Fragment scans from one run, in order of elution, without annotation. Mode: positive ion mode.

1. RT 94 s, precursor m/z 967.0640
84.0768 108
175.0044 121
446.9814 104
468.7147 86
520.7726 52
604.8535 69
605.8022 56
606.7861 76
664.0190 71
703.6456 67
704.8853 73
750.6871 80
773.9406 99
858.6597 130
920.7108 86
922.0055 999
922.1071 214
922.3884 65
923.0173 104
924.0010 86
930.8840 78
951.5391 101

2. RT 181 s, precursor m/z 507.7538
86.0939 148
108.0407 130
116.0722 293
127.0865 165
143.0831 124
150.0824 135
173.0923 195
195.0910 515
196.1254 137
217.1086 141
240.1304 178
274.1533 154
286.1378 999
288.1432 230
288.1985 124
353.2176 245
365.1522 213
365.1804 184
383.1925 491
438.2388 133
444.1409 161
505.8034 159

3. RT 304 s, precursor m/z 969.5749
214.1312 115
412.2832 130
430.2918 97
448.3020 66
453.0113 74
466.3167 127
467.8286 82
488.3046 100
504.2694 999
505.1239 64
505.2716 332
506.2668 185
506.7648 71
508.2112 70
522.2864 92
526.2714 74
736.9568 67
737.4102 82
738.4289 67
813.9061 71
923.0007 130
969.5705 195

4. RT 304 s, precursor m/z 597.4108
133.1041 180
145.0957 260
161.1275 154
184.0958 132
198.1152 150
213.1629 310
227.1772 167
266.1961 143
319.2435 173
320.2502 204
337.2499 423
338.2516 182
358.1453 130
412.2825 999
413.2883 388
430.2950 503
431.2965 171
504.2637 206
505.2610 145
510.3241 154
515.2395 141
524.3078 132

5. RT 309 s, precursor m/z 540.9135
84.0476 78
153.0006 267
182.0717 89
200.9529 151
202.9501 201
210.0668 444
285.1911 69
352.9480 660
353.9483 179
354.9455 689
355.9480 127
356.9459 101
379.0328 999
379.1205 70
380.0353 274
381.0304 854
381.0833 154
382.0351 195
442.9296 62
444.9216 92
538.9150 217
540.9139 540

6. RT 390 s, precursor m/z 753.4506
146.9840 91
184.0723 154
184.0921 79
320.2554 73
335.2260 107
339.2487 343
343.2340 97
361.2824 72
377.1789 81
384.3820 91
424.0229 75
437.1918 999
438.1937 263
438.9909 91
448.0457 93
451.2366 78
453.3122 81
542.3196 116
557.2404 78
574.2659 72
582.1047 75
584.3705 73

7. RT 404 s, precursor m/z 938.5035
148.1019 130
207.9993 116
241.0308 108
323.1848 114
334.9578 128
339.2886 999
339.3280 133
340.2919 428
341.2937 165
403.0049 128
414.2397 124
437.2030 126
524.2939 159
525.2986 214
568.2616 165
569.2816 116
572.3333 116
590.2427 181
630.6426 110
650.9661 153
666.1727 102
740.4295 102

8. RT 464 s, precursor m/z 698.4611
97.0988 84
129.1392 92
183.1279 83
184.0729 999
185.0780 128
186.0718 173
221.1934 87
222.0860 133
322.1995 87
347.0195 97
366.1807 86
369.2645 86
381.2708 88
385.7943 91
401.1732 87
401.3271 83
403.2727 87
419.2069 83
457.2656 99
551.3583 99
664.4562 162
698.4521 124

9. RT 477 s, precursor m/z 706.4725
89.0572 154
126.1298 157
161.1301 166
173.1346 184
184.0736 999
185.0755 150
247.2035 207
253.1442 166
290.2595 150
291.2298 291
301.2841 152
335.2541 247
337.3320 225
349.2800 150
350.2683 161
351.2708 154
362.2388 161
376.3215 234
384.2533 157
395.3044 184
405.2639 279
561.5137 184

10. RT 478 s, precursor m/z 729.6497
82.1001 49
120.9643 45
184.0741 246
209.1402 43
214.0994 55
222.2054 46
269.1102 47
336.3271 44
337.2773 44
342.8438 40
347.2525 43
356.2259 43
373.1861 40
373.2764 43
376.3195 999
376.3749 43
377.2559 88
377.3206 291
378.3176 48
407.2782 79
419.2717 43
589.5222 100

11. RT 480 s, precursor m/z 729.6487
109.1179 75
133.0858 78
163.0535 82
184.0737 391
255.2275 99
270.3245 101
292.2303 86
315.2788 81
374.3052 77
375.2508 106
375.3047 93
376.3192 999
377.2178 73
377.3191 220
377.3910 103
378.2655 81
394.1403 84
402.1911 77
429.2841 75
441.2341 87
450.2867 106
633.5868 73

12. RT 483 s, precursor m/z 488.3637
93.0671 160
119.0870 133
132.1016 147
151.1535 141
165.1110 209
183.1520 163
185.0805 138
189.1620 133
225.1844 220
242.1107 149
247.9495 176
264.2637 130
298.2418 149
350.3078 128
364.2848 185
373.1938 158
402.1754 152
405.3068 155
442.2162 144
445.3610 149
464.0617 136
488.3663 999

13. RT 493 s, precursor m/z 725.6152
133.0972 26
184.0726 126
186.0753 50
204.0797 28
264.2665 57
283.1840 26
298.1864 29
329.1725 30
355.1418 26
374.3015 999
374.3665 30
375.3073 345
376.3087 67
377.2760 28
383.0847 26
388.2454 26
401.2305 26
485.1450 28
522.4475 26
605.5671 32
666.4811 32
723.5967 33

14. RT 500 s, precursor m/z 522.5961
121.0669 79
179.1467 84
184.0740 85
195.1438 79
209.1228 114
221.1161 82
223.1336 134
227.2022 102
240.0840 82
251.1239 131
267.1017 88
270.3130 146
282.3084 84
303.8252 85
377.2363 95
377.9007 94
382.3227 90
425.3901 156
461.3203 82
478.3260 111
519.5258 100
522.5948 999

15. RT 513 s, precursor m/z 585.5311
79.0523 89
126.0537 75
147.0366 80
158.0836 76
178.1315 87
184.0755 75
190.0950 90
207.9112 81
252.1326 96
253.0962 77
259.2375 79
264.2663 80
282.2784 160
301.1448 180
302.1467 89
304.2598 999
305.2574 284
307.2404 107
312.3098 76
319.2651 88
324.3071 79
365.3166 92

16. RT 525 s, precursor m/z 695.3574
119.0913 53
124.0843 52
152.9845 66
184.0722 184
231.1444 53
310.2832 56
337.0323 66
339.1691 56
355.9931 66
357.2920 57
361.3048 56
393.0927 268
509.7227 53
525.1778 250
526.1721 82
552.5551 60
576.3061 58
581.2437 999
582.2441 456
637.3050 802
638.3080 282
659.2861 539

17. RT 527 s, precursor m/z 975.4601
89.1079 54
118.0843 96
204.0901 54
335.2145 69
336.2542 69
336.2870 61
337.1588 74
339.2548 146
340.2883 78
341.3045 81
342.2947 59
399.3858 55
440.4330 55
581.2345 93
637.3033 999
638.3065 225
639.3113 107
654.3344 138
655.3458 122
659.2893 372
660.2937 141
675.2591 61

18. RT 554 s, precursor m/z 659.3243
117.0933 123
118.0827 127
123.0899 129
133.0654 117
144.0657 147
152.0812 159
186.0745 129
199.0960 125
207.2187 143
241.0618 151
264.2678 229
282.2822 121
301.3016 123
309.2655 127
325.1965 133
348.3055 147
417.3571 121
425.3873 125
502.5018 165
542.5622 141
639.3387 131
659.3271 999

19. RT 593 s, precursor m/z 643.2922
183.0121 12
231.1747 12
239.0505 16
255.2200 12
271.2069 13
272.2061 17
280.1192 23
286.3073 17
301.1358 11
336.1837 27
337.1940 14
387.2556 16
389.3253 12
510.1917 27
510.2482 17
511.1906 31
566.2531 23
567.2523 25
622.3151 13
623.3174 22
641.4440 11
643.2918 999

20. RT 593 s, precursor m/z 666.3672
213.1624 59
223.0505 130
252.2673 44
264.2699 71
271.2043 158
272.2034 67
279.1122 172
295.1121 53
335.1775 156
336.1849 55
377.0923 50
433.1561 133
453.1181 47
509.1841 371
510.1887 177
524.4822 53
565.2459 343
566.2532 99
567.2562 62
621.3110 999
622.3136 352
623.3147 74

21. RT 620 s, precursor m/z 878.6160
79.0505 201
184.0724 559
252.2652 259
264.2695 541
265.2734 257
268.0047 225
282.2848 212
284.0007 253
289.2506 230
482.5300 318
494.5653 320
506.4891 500
518.4893 703
519.4924 311
520.4987 241
536.5010 999
537.5052 435
538.5128 331
577.5197 322
603.5399 302
698.5584 764
860.6083 361

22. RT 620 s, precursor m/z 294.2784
62.8974 135
91.0528 144
93.0689 146
96.0787 130
110.0601 174
119.0629 128
121.0887 126
123.1161 128
133.0902 128
136.0835 151
144.0438 146
151.0896 123
165.0570 130
172.0879 160
175.0726 126
175.1462 126
194.1591 135
202.0854 135
220.1857 149
252.1400 142
270.1509 128
294.2769 999

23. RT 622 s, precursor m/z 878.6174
184.0717 239
199.1685 152
264.2671 784
265.2711 264
284.0063 327
467.5309 146
507.5001 140
518.4907 902
519.4968 311
520.5009 205
536.5015 999
537.5053 684
577.5187 235
578.5249 232
603.5384 146
689.6505 173
698.5574 399
699.5545 241
714.8629 146
860.6129 222
861.5274 190
876.5699 156

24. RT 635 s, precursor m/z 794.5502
130.0611 117
130.0951 148
130.1568 177
132.1032 209
177.1117 82
184.0727 999
185.0752 214
483.5481 121
522.6090 83
551.3297 219
558.2816 97
607.3904 268
607.4545 86
608.3929 150
609.3987 103
652.5349 206
653.5485 167
654.5435 230
655.5530 184
663.4547 467
664.4517 266
734.5664 121

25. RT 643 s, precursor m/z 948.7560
118.0816 118
184.0759 140
282.2992 116
284.2325 132
285.1665 142
286.2166 118
286.3113 188
288.2931 144
289.1773 307
290.1572 122
290.2751 227
341.2997 120
423.8920 118
536.4949 118
551.3262 363
551.5023 118
607.3970 489
608.3951 626
663.4525 999
664.4608 838
665.4744 128
782.5602 175

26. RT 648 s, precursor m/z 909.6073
124.0859 308
125.0907 128
132.0787 107
199.0985 75
226.1069 72
244.1142 132
244.2167 106
245.1373 131
245.1600 98
246.1413 77
246.1727 89
247.1664 999
248.1685 323
249.1356 412
250.1344 132
522.6023 81
549.4822 77
660.5812 80
663.4401 78
685.4389 74
727.6329 75
729.7148 77

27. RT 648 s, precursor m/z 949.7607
166.0975 90
284.3309 86
285.1286 103
286.1697 87
287.1677 159
289.1771 233
294.2181 90
351.2903 81
400.0849 79
551.3281 98
597.4745 87
606.5021 89
607.3942 477
608.3915 136
662.5139 103
663.4528 999
663.5724 85
664.4600 287
665.4673 111
685.4288 130
686.4324 100
946.7607 99

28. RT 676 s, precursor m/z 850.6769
86.0940 66
109.1014 116
118.1043 74
126.0920 79
184.0751 162
186.1423 78
219.1670 80
269.0160 72
344.0966 84
454.5154 73
466.4032 70
482.5315 73
510.5721 66
574.5903 77
578.5214 85
670.6011 66
780.5599 75
782.5598 101
792.6123 86
794.5162 70
849.0077 75
850.6785 999

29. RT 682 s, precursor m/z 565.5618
149.0226 272
149.0954 290
195.1273 321
205.0808 272
215.1128 277
281.2928 357
282.2775 701
282.3196 999
283.2878 446
284.2926 370
299.3098 281
300.7013 272
310.3105 955
327.3314 357
327.3524 482
513.4952 303
520.5826 330
521.5802 348
522.5684 540
523.5672 277
529.5008 277
531.5107 281

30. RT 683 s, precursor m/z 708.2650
115.0715 77
118.0848 71
174.1170 75
184.0729 390
195.1442 92
273.0871 68
336.3245 76
564.5141 67
565.5427 79
566.5638 86
664.4620 67
667.1741 85
667.2377 999
668.2321 432
669.2380 466
670.2411 142
671.3189 71
686.2413 70
688.2454 102
705.8043 80
706.4700 162
708.2613 533

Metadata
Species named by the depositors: Pseudomonas aeruginosa group
Instrument: maXis
Study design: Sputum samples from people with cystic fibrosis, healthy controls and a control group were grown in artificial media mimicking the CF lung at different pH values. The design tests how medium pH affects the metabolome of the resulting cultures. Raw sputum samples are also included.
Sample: setting: pH 6.5; material: sputum culture in artificial CF medium
Title: WinCF pH Experiments
